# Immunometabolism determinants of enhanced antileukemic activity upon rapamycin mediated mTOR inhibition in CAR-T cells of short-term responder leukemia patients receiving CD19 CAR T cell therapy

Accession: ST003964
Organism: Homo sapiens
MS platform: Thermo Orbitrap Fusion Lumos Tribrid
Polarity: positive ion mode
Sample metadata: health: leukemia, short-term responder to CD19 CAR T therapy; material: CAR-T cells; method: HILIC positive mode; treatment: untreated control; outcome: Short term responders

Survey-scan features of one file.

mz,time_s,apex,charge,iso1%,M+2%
408.180,580,2.1e5,-,-,-
131.082,580,1.8e5,-,-,-
266.081,580,1.6e5,-,-,-
204.020,580,1.3e5,-,-,-
288.254,580,1.3e5,-,-,-
265.058,581,6.8e5,1,15,-
81.045,581,5.6e5,-,-,-
228.020,581,4.7e5,-,-,-
144.102,581,3.8e5,-,-,-
121.080,581,3.8e5,-,-,-
393.101,581,3.4e5,-,-,-
167.105,581,2.0e5,-,-,-
337.143,581,3.1e5,-,-,-
89.071,581,2.2e5,-,-,-
152.071,581,1.9e5,-,-,-
247.094,581,1.2e5,-,-,-
119.090,582,1.1e6,-,-,-
178.086,582,2.3e5,-,-,-
430.161,582,1.4e5,-,-,-
425.068,582,1.2e5,-,-,-
83.060,583,1.4e6,-,-,-
167.163,583,1.0e6,-,-,-
359.124,583,2.7e5,-,-,-
352.215,583,1.2e5,-,-,-
130.086,583,1.5e5,-,-,-
140.068,583,1.3e5,-,-,-
162.907,583,1.3e5,-,-,-
102.055,584,2.5e5,-,-,-
435.162,584,2.3e5,-,-,-
258.986,584,2.0e5,-,-,-
80.131,584,1.2e5,-,-,-
140.068,585,2.1e5,-,-,-
102.128,585,1.1e6,-,-,-
125.107,585,6.6e5,-,-,-
124.087,585,5.5e5,1,7,-
168.123,585,1.2e5,-,-,-
81.045,586,5.3e5,-,-,-
97.076,586,1.9e5,-,-,-
118.065,586,1.8e5,-,-,-
229.004,586,1.6e5,-,-,-
252.020,587,6.1e5,-,-,-
313.044,587,5.0e5,1,8,-
84.911,587,4.1e5,-,-,-
98.071,587,2.2e5,-,-,-
83.060,587,1.5e6,-,-,-
291.062,587,1.1e6,1,7,-
200.023,587,5.5e5,1,10,-
241.085,587,4.9e5,1,10,-
101.071,587,4.8e5,-,-,-
130.159,587,4.4e5,-,-,-
182.032,587,1.4e5,-,-,-
348.054,587,1.2e5,-,-,-
100.087,588,3.0e5,-,-,-
88.076,588,2.6e5,-,-,-
139.988,588,2.1e5,-,-,-
84.911,588,1.1e6,-,-,-
307.036,588,6.8e5,-,-,-
86.909,588,4.4e5,-,-,-
329.018,588,4.0e5,-,-,-
96.922,588,1.2e5,-,-,-
179.035,589,1.3e6,1,4,47
344.992,589,7.2e5,-,-,-
194.855,589,3.3e5,-,-,-
79.990,590,3.6e5,-,-,-
122.071,590,1.3e6,-,-,-
156.079,590,4.9e5,-,-,-
164.128,590,1.8e5,-,-,-
156.042,591,1.1e6,-,-,-
340.978,591,2.7e5,-,-,-
245.000,591,2.2e5,-,-,-
116.891,591,2.0e5,-,-,-
118.123,591,1.2e6,-,-,-
144.048,591,6.3e5,-,-,-
212.852,591,1.6e5,-,-,-
310.847,592,1.4e6,-,-,-
406.827,592,6.6e5,-,-,-
700.757,592,1.6e5,-,-,-
486.838,592,1.3e5,-,-,-
602.781,593,4.8e5,-,-,-
438.955,593,3.8e5,-,-,-
210.873,593,2.8e5,-,-,-
416.856,593,1.2e6,-,-,-
140.936,593,1.2e6,-,-,-
516.831,593,7.2e5,-,-,-
506.801,593,7.1e5,-,-,-
504.804,593,6.0e5,-,-,-
614.808,593,5.2e5,-,-,-
470.806,593,4.2e5,-,-,-
166.951,593,4.0e5,-,-,-
604.779,593,3.8e5,-,-,-
335.869,593,3.2e5,-,-,-
312.845,593,3.1e5,-,-,-
164.935,593,1.8e5,-,-,-
114.893,594,9.2e5,-,-,-
222.900,594,6.5e5,-,-,-
728.799,594,6.2e5,-,-,-
83.223,594,4.9e5,-,-,-
418.854,594,4.7e5,-,-,-
416.896,594,4.3e5,-,-,-
334.869,594,4.1e5,-,-,-
